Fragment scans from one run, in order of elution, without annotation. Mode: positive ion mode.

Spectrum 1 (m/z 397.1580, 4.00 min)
Intense (>30%): m/z 50.050	227.789	59.895	315.798	289.785	314.798	109.097	378.239	249.158	299.266	211.796	300.972	264.799	287.783

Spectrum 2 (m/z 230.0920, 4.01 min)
Intense (>30%): m/z 148.907	148.085	100.959	189.115	132.966	191.956	138.055	214.185	214.030	178.059	188.025	188.902	213.159	109.946

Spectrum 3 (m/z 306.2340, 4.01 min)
Intense (>30%): m/z 184.885
Moderate (10-30%): m/z 265.090	157.890	223.903	144.867	208.902	185.892	225.050	137.961	251.836	217.858	263.988	264.102	156.889

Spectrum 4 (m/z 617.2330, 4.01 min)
Intense (>30%): m/z 342.101	410.453	615.489	130.073	233.052	510.589	505.362	613.675	169.077	339.287	536.911	433.719	399.237	506.653

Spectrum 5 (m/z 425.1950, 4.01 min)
Intense (>30%): m/z 334.024	282.920	344.709	325.821	169.999	295.027	342.787	210.008	259.986	145.064	343.711	341.722	318.773	317.990

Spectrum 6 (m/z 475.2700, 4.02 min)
Intense (>30%): m/z 363.176	362.779	250.905	337.019	416.142	355.932	321.922	461.192	403.117	363.157	366.027	296.008	256.797	202.870

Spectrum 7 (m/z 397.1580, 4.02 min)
Intense (>30%): m/z 317.908	115.966	290.802	317.790	314.804	318.790	233.937	289.784	240.082	341.018	315.805	316.796	356.018	228.071

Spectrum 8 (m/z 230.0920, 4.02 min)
Intense (>30%): m/z 113.943	103.963	190.053	148.905	109.948	177.997	189.930	102.955	191.103
Moderate (10-30%): m/z 102.933	189.113	148.915	141.951	188.925

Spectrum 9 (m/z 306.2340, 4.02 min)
Intense (>30%): m/z 184.883
Moderate (10-30%): m/z 225.134	227.853	156.889	206.927	151.920	195.955	235.993	202.896	278.174	264.896	150.936	289.141	173.868

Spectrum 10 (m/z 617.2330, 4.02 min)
Intense (>30%): m/z 453.977	252.230	517.992	464.971	139.032	397.007	489.756	599.505	534.339	376.816	546.231	607.149	472.970	473.362

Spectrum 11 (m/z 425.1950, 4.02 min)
Intense (>30%): m/z 343.710	344.974	155.990	344.710
Moderate (10-30%): m/z 344.797	96.080	318.799	227.104	400.185	326.798	409.271	301.812	345.016	370.209

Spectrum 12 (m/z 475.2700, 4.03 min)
Intense (>30%): m/z 363.174	368.993	307.103	417.086	333.741	236.054	339.796	307.118	310.170	251.042	312.188	387.785	291.882
Moderate (10-30%): m/z 335.147

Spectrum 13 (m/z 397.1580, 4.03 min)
Intense (>30%): m/z 316.781	316.814	272.801	254.863	289.791	284.110	317.789	316.897	288.804	378.093	318.792	271.881	250.025	273.784

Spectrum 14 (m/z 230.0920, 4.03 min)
Intense (>30%): m/z 197.027	183.097	148.904	149.087	189.930	103.962	160.046	192.018	186.058	189.949	156.094	190.993	145.008
Moderate (10-30%): m/z 127.957

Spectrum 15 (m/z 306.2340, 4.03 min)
Intense (>30%): m/z 213.055	156.890	121.032	184.885	156.897	237.870	173.866
Moderate (10-30%): m/z 194.965	206.921	214.055	247.957	266.052	264.080	265.087

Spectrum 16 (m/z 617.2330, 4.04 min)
Intense (>30%): m/z 603.349	419.044	468.851	560.944	494.174	414.698	205.073	283.903	469.034	239.065	496.378	360.141	379.725	392.417

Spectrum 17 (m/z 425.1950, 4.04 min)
Intense (>30%): m/z 334.018	96.091	179.100	332.006	249.888	336.256	295.024	323.863	354.974	213.822	356.136	318.789
Moderate (10-30%): m/z 222.019	260.828

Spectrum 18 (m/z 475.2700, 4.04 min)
Intense (>30%): m/z 363.178	363.157	335.993	433.065
Moderate (10-30%): m/z 109.105	288.957	415.133	315.308	199.924	390.714	347.170	307.112	419.222	307.100

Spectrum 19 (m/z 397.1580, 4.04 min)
Intense (>30%): m/z 289.787	317.788	312.804	231.131	254.858	311.899	274.982	384.757	286.817	339.301	265.125	321.983	156.973	147.119

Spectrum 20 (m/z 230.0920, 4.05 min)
Intense (>30%): m/z 191.019	113.944	175.074	190.100	172.033	166.921	150.974	183.038	103.963	193.183	166.909	188.912	201.048	100.961

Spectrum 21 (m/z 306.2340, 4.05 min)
Intense (>30%): m/z 156.891	184.882	206.927	121.028
Moderate (10-30%): m/z 213.052	179.020	189.866	280.117	206.915	196.052	225.860	226.026	204.903	223.871

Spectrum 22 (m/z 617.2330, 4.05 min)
Intense (>30%): m/z 546.520	414.273	536.891	338.044	126.025	469.457	411.104	463.293	237.088	354.280	601.359	247.252	533.385	588.519

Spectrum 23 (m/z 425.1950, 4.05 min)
Intense (>30%): m/z 343.710	334.027	316.914	386.070	271.099	370.206	293.024	165.093
Moderate (10-30%): m/z 182.064	296.948	333.015	334.008	331.968	269.010

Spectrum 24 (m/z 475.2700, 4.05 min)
Intense (>30%): m/z 363.167	452.139	363.183	307.114	347.428	322.032	394.115	251.044	434.128	434.024	325.824	298.099	374.124	297.059

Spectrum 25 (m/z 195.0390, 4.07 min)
Intense (>30%): m/z 138.067	113.964
Moderate (10-30%): m/z 72.937
Faint (<10%): m/z 110.071	139.068	115.966

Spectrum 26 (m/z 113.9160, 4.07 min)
Intense (>30%): m/z 89.040	61.011
Moderate (10-30%): m/z 91.059

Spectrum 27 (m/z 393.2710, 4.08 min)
Intense (>30%): m/z 268.179	312.802	147.114	269.188
Moderate (10-30%): m/z 276.813	161.133	255.791	235.827	268.884	313.803	312.819	277.803	352.178	312.136

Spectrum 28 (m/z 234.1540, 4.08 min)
Intense (>30%): m/z 195.087
Moderate (10-30%): m/z 138.067	196.088
Faint (<10%): m/z 195.930	113.939	179.106	195.130	110.974	194.084	153.994	194.979	213.940	155.017	111.948

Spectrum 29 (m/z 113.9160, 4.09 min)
Intense (>30%): m/z 69.374
Moderate (10-30%): m/z 108.955	89.130

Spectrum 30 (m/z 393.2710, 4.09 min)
Intense (>30%): m/z 268.180	312.802	269.188	313.168	311.273
Moderate (10-30%): m/z 215.963	313.190	267.176	109.098	310.808	379.306	187.141	260.070	281.174

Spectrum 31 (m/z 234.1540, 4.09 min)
Intense (>30%): m/z 195.089
Moderate (10-30%): m/z 196.091
Faint (<10%): m/z 195.924	113.941	194.950	138.063	108.960	150.966	195.906	160.058	195.939	110.973	138.072	169.933

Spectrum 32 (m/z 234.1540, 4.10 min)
Intense (>30%): m/z 195.087
Moderate (10-30%): m/z 196.090	195.928
Faint (<10%): m/z 138.066	194.953	113.941	213.937	154.960	196.003	107.962	150.974	195.902	169.121	122.937

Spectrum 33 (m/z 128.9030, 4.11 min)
Intense (>30%): m/z 91.055	97.953	127.056	98.957	113.960	112.036	122.969

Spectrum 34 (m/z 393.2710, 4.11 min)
Intense (>30%): m/z 268.184	312.808	353.106	311.165	268.168
Moderate (10-30%): m/z 241.195	107.084	310.166	135.118	297.255	187.138	177.167	334.912	285.260

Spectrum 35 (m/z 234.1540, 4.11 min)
Intense (>30%): m/z 195.087
Moderate (10-30%): m/z 195.930
Faint (<10%): m/z 196.091	138.066	195.913	113.941	167.916	155.966	152.910	197.094	108.962	144.868	154.961	151.921

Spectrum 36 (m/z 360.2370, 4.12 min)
Intense (>30%): m/z 342.265	296.258	314.270	278.247	297.265
Moderate (10-30%): m/z 324.252	266.248	284.259	343.269	281.122	315.274	295.232
Faint (<10%): m/z 281.267	280.264

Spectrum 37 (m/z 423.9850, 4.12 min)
Intense (>30%): m/z 334.023	343.711
Moderate (10-30%): m/z 192.019	333.004	366.978	335.015	318.393	341.004	385.733	312.057	260.825	289.881	377.010	336.008

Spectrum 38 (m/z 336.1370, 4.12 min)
Intense (>30%): m/z 276.966
Moderate (10-30%): m/z 253.837	297.115	299.108	229.831	217.858	253.088	252.834	235.938	212.914	251.057	255.837	215.890	268.067

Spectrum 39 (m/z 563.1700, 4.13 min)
Intense (>30%): m/z 285.102	286.104
Moderate (10-30%): m/z 440.799	420.300
Faint (<10%): m/z 282.036	282.118	389.732	303.038	524.099	194.086	441.799	279.173	505.223	250.919

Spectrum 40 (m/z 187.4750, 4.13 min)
Intense (>30%): m/z 104.951	145.975	145.985	112.955	104.959	107.959	121.973	106.903	113.963	80.948	147.968	150.075	141.958	133.016

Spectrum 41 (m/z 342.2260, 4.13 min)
Intense (>30%): m/z 301.075
Moderate (10-30%): m/z 172.861	302.076	262.856	296.257	190.872
Faint (<10%): m/z 174.875	278.247	260.864	170.869	241.889	217.865	128.875	259.862

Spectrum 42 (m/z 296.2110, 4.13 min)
Intense (>30%): m/z 189.866	256.264	215.887	217.859	171.855	173.870	213.891
Moderate (10-30%): m/z 172.860	281.055	258.890	217.888	278.251	214.891	129.877

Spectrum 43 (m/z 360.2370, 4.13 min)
Intense (>30%): m/z 342.265	296.259	314.271	343.265	266.249
Moderate (10-30%): m/z 278.247	360.237	324.254	297.265	279.249	251.048	281.115
Faint (<10%): m/z 280.944	315.276

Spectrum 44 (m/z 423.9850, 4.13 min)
Intense (>30%): m/z 334.025	343.703	275.968	314.096	187.114	335.016	377.001	384.178	325.206	344.704	293.024	296.144	384.003	383.230

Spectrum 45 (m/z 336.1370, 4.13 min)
Intense (>30%): m/z 276.968	255.836	296.972	276.956	172.857	235.939	217.857	252.828
Moderate (10-30%): m/z 248.974	294.979	317.229	229.067	209.957	255.176

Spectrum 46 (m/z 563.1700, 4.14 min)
Intense (>30%): m/z 285.104	441.799	221.961
Moderate (10-30%): m/z 285.091	448.188	440.725	443.372	504.559	502.697	279.166	318.800	183.078	455.026	480.962

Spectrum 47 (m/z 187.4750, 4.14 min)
Intense (>30%): m/z 104.955	145.981
Moderate (10-30%): m/z 105.980	104.947	149.964	121.971	148.981	106.906	98.954	150.068	130.019	108.902	108.941	149.929

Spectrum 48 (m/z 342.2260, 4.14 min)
Intense (>30%): m/z 301.078	172.862
Moderate (10-30%): m/z 302.080	262.856	190.872	174.876	170.867
Faint (<10%): m/z 128.872	217.865	296.260	272.922	278.248	246.211	201.889

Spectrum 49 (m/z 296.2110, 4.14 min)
Intense (>30%): m/z 189.865	256.262	213.889	171.853	173.869
Moderate (10-30%): m/z 217.859	215.890	281.056	212.877	172.862	214.886	201.045	257.268
Faint (<10%): m/z 187.874

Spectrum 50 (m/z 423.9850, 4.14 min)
Intense (>30%): m/z 334.011	343.705	334.028	194.067	293.027	305.262	289.939	231.948	345.034	364.049	365.045	301.867	334.329	332.060

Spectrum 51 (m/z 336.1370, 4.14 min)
Intense (>30%): m/z 264.911	280.938	278.959	276.962	276.975	96.052	295.002	296.975	280.966	282.920	253.097
Moderate (10-30%): m/z 255.839	215.895	298.978

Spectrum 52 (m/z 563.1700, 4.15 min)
Intense (>30%): m/z 93.072	139.999	400.346	286.099	285.108	488.037	529.448	482.308	444.805	441.789	441.809	461.136	278.164	432.741

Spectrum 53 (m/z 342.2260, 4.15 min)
Intense (>30%): m/z 301.075	172.863
Moderate (10-30%): m/z 302.077	174.879	262.857	190.873	170.869
Faint (<10%): m/z 241.889	128.872	261.826	218.871	280.937	296.967	274.168

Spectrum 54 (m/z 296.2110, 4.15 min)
Intense (>30%): m/z 189.865	256.264	217.863	213.888	215.889	171.855	281.051
Moderate (10-30%): m/z 115.963	187.873	257.267	173.865	172.861	217.852	207.875

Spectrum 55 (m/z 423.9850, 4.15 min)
Intense (>30%): m/z 343.712	334.026	385.002	95.084	195.064	367.775	382.126	283.816	377.023
Moderate (10-30%): m/z 293.027	301.803	314.362	342.826	356.120

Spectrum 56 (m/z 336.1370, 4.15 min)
Intense (>30%): m/z 264.913	280.941	299.119	276.962	295.012	278.961	276.974	282.933	172.862	296.969	255.836
Moderate (10-30%): m/z 253.075	256.836	292.113

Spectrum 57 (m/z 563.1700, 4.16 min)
Intense (>30%): m/z 285.103	424.063	479.848	303.111	194.077	164.035	330.954	289.960	117.072
Moderate (10-30%): m/z 446.091	404.688	318.797	226.948	405.093

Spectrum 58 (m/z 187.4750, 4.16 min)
Intense (>30%): m/z 145.981	104.952	104.959	94.947	146.029	107.961
Moderate (10-30%): m/z 134.044	149.965	106.910	98.952	148.965	130.969	98.960	113.963

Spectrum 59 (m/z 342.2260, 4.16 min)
Intense (>30%): m/z 301.075	172.862
Moderate (10-30%): m/z 302.079	262.860	174.875	190.871	170.864
Faint (<10%): m/z 217.863	218.868	173.862	278.248	216.870	258.867	215.864

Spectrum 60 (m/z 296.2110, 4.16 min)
Intense (>30%): m/z 189.867	256.265	217.862	171.853
Moderate (10-30%): m/z 215.890	173.869	213.888	172.864	281.053	257.267	187.872	212.885	258.879
Faint (<10%): m/z 216.888

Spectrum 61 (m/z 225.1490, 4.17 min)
Intense (>30%): m/z 97.969	225.148	141.960
Moderate (10-30%): m/z 113.965
Faint (<10%): m/z 98.967	99.969	183.040	183.930	143.958	100.112	100.932	99.983	142.907	101.963

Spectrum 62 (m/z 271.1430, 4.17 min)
Intense (>30%): m/z 212.884	225.867
Moderate (10-30%): m/z 231.203	168.068	172.861	189.109	266.899	170.865	189.864	213.883	268.896	231.144	191.963	148.992

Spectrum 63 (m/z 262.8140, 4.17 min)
Intense (>30%): m/z 151.923	207.029	225.147	180.962	223.910	208.031	223.067	223.113	177.042	261.128
Moderate (10-30%): m/z 181.998	196.985	225.043	207.042

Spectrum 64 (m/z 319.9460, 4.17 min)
Intense (>30%): m/z 279.094	281.052	241.885	213.888	219.861
Moderate (10-30%): m/z 211.895	196.858	267.005	240.069	280.100	282.049	238.899	199.856	280.089

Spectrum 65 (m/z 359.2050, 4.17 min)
Intense (>30%): m/z 277.090	341.021	189.007	314.273	235.867	297.265	320.131	174.118	107.088	279.111	218.960	342.268	289.220	187.019

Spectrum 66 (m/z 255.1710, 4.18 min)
Intense (>30%): m/z 156.867	171.856	176.934	217.952	187.871	176.924	211.104	189.859	197.874	194.979	134.978	175.018	197.048	212.970

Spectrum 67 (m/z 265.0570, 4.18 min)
Intense (>30%): m/z 225.144	228.231	151.922	225.059	223.905	133.908	225.159	165.903	184.020	207.037	225.202	205.902	184.880	147.112

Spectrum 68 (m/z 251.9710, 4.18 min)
Intense (>30%): m/z 192.980	210.997	201.053	223.147
Moderate (10-30%): m/z 193.982	194.957	210.984	169.904	194.973	181.102	212.142	178.000	91.051	201.043

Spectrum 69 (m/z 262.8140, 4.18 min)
Intense (>30%): m/z 151.922	223.905	207.034	223.067	247.245	159.025	225.148	180.967	183.911
Moderate (10-30%): m/z 224.004	181.962	182.955	179.920	224.041

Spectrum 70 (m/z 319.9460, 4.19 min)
Intense (>30%): m/z 279.096	281.053	219.859	241.883
Moderate (10-30%): m/z 213.889	199.865	200.860	280.097	221.852	260.884	172.861	305.153	282.268	147.877

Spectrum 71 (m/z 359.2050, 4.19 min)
Intense (>30%): m/z 236.967	279.973	251.046	277.090	279.110	281.124	281.111	263.039	341.021	250.145	320.812	246.050	230.867	342.257

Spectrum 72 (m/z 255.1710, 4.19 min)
Intense (>30%): m/z 171.856	217.962	137.964	196.883	132.944	176.921	72.094	121.953	217.040	156.870	189.862	153.878	85.044	230.152

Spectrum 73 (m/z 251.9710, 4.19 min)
Intense (>30%): m/z 211.995	192.974	192.985	193.978	210.987	237.097	201.054	195.968	224.139	171.115	194.976	212.969	181.100	235.123

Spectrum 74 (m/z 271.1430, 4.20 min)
Intense (>30%): m/z 212.881	137.962	171.857	172.864	93.978
Moderate (10-30%): m/z 190.940	201.047	213.880	230.871	231.870	170.870	155.857	126.875	233.070

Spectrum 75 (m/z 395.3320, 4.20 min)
Intense (>30%): m/z 312.810	395.327	313.810	285.265	199.871	271.780	250.173	159.122	283.248	272.798
Moderate (10-30%): m/z 95.087	159.112	269.175	315.812

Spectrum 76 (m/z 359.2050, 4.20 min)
Intense (>30%): m/z 281.124	342.266	307.109	278.248	300.850	321.161	343.276	234.025	318.114	318.008	275.866	228.803	275.067	296.263

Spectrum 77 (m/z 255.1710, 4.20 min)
Intense (>30%): m/z 171.855	189.861	155.862	132.941	201.114	176.002	217.946	176.925	174.136	156.868	187.874	134.976	214.085	214.216

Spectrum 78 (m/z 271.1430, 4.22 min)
Intense (>30%): m/z 212.879	172.858	171.854	170.865	191.942
Moderate (10-30%): m/z 230.889	201.053	184.860	137.969	225.868	182.872	137.960	148.088	226.863

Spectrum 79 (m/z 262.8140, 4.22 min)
Intense (>30%): m/z 159.031	133.913	221.166	183.014	248.181	223.906	161.926	223.062	151.923	221.981	163.145	148.948	184.231	59.984

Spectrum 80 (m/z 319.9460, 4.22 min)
Intense (>30%): m/z 281.053	279.099	241.881	219.859	279.087	213.884	282.050
Moderate (10-30%): m/z 199.862	239.075	213.898	194.883	280.093	147.875	196.858

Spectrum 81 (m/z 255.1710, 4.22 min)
Intense (>30%): m/z 176.030	189.868	217.952	174.926	194.959	196.878	171.852	216.895	226.159	217.989	137.968	186.924	95.086	241.099

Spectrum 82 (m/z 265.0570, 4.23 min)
Intense (>30%): m/z 165.898	223.910	192.978	207.042	207.026	228.230	224.900	209.136	227.120	179.915	151.917	84.046	222.936	161.131

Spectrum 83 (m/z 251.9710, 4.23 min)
Intense (>30%): m/z 212.142	209.130	192.977	202.034	201.048	193.929	194.986	197.128	168.861	210.993	163.976	195.018	201.036	207.108

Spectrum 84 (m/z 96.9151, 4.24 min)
Intense (>30%): m/z 51.612	62.316	76.831	86.438	69.778	84.248	79.510	80.389	52.981	94.541	50.863	61.845	82.362

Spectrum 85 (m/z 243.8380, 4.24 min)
Intense (>30%): m/z 201.979	164.904	124.086	204.042	206.191	203.107	219.118	182.025	211.150	185.892	145.970	184.977	185.987	185.908

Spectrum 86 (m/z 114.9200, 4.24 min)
Intense (>30%): m/z 59.077	97.028

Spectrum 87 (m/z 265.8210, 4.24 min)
Intense (>30%): m/z 228.229	151.923	223.907
Moderate (10-30%): m/z 226.157	136.064	208.033	205.190	161.919	205.909	226.071	143.922	185.012	183.939	182.932

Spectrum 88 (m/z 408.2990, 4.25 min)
Intense (>30%): m/z 368.231	212.050	198.032	240.082	170.004	244.791	327.207	268.110	237.048	226.066	141.974	155.990	329.964	311.925

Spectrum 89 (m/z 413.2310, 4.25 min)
Intense (>30%): m/z 334.741	334.024	395.377	261.838	335.024	331.015	283.238	335.173	331.960	161.133	169.019	370.979	304.244	328.151

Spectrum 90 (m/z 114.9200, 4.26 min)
Intense (>30%): m/z 115.056

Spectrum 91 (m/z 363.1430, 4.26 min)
Intense (>30%): m/z 285.107	281.123	251.048	307.108	322.072	285.090	172.866
Moderate (10-30%): m/z 283.108	280.897	253.165	132.956	174.009	283.144	311.136

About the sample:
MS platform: Xevo TQ MS
Run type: blank
Title: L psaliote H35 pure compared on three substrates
